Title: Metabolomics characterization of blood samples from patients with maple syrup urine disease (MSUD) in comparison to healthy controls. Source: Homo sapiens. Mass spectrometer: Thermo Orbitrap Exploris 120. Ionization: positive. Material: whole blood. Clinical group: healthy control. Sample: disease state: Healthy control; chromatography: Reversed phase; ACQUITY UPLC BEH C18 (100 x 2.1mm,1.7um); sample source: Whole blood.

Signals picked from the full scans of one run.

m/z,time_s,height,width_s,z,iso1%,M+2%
334.962,26,1.5e5,2,-,-,-
515.885,26,1.5e5,1,-,-,-
274.993,26,1.5e5,2,-,-,-
183.963,26,1.4e5,2,-,-,-
165.061,26,1.4e5,2,-,-,-
314.954,26,1.4e5,2,-,-,-
419.915,26,1.4e5,1,-,-,-
112.087,26,1.1e5,2,-,-,-
476.867,26,1.1e5,2,-,-,-
248.976,26,1.1e5,2,-,-,-
116.071,26,8.4e5,2,-,-,-
328.898,26,4.2e5,2,-,-,-
138.991,26,4.2e5,3,-,-,-
512.886,26,3.8e5,2,1,45,-
460.889,26,2.6e5,2,-,-,-
231.065,26,1.1e5,1,-,-,-
187.192,26,9.5e5,4,1,12,-
215.088,26,2.2e5,2,-,-,-
287.057,26,1.7e5,1,-,-,-
432.894,26,1.3e5,2,-,-,-
268.960,26,8.6e5,1,1,16,-
266.928,26,4.7e5,2,-,-,-
284.938,26,4.6e5,2,-,-,-
282.901,26,3.2e5,2,-,-,-
300.912,26,2.8e5,2,-,-,-
398.919,26,2.3e5,1,-,-,-
382.840,26,2.1e5,1,-,-,-
616.820,26,2.1e5,1,-,-,-
286.932,26,2.0e5,1,-,-,-
436.848,26,1.7e5,1,-,-,-
548.832,26,1.7e5,1,-,-,-
420.899,26,1.7e5,1,-,-,-
632.795,26,1.5e5,1,-,-,-
266.924,26,1.2e5,1,-,-,-
502.836,27,8.8e5,1,1,25,38
220.935,27,7.3e5,2,-,-,-
334.911,27,6.7e5,2,1,28,29
518.810,27,6.6e5,1,-,-,-
350.890,27,6.6e5,2,-,-,-
434.850,27,6.5e5,1,-,-,-
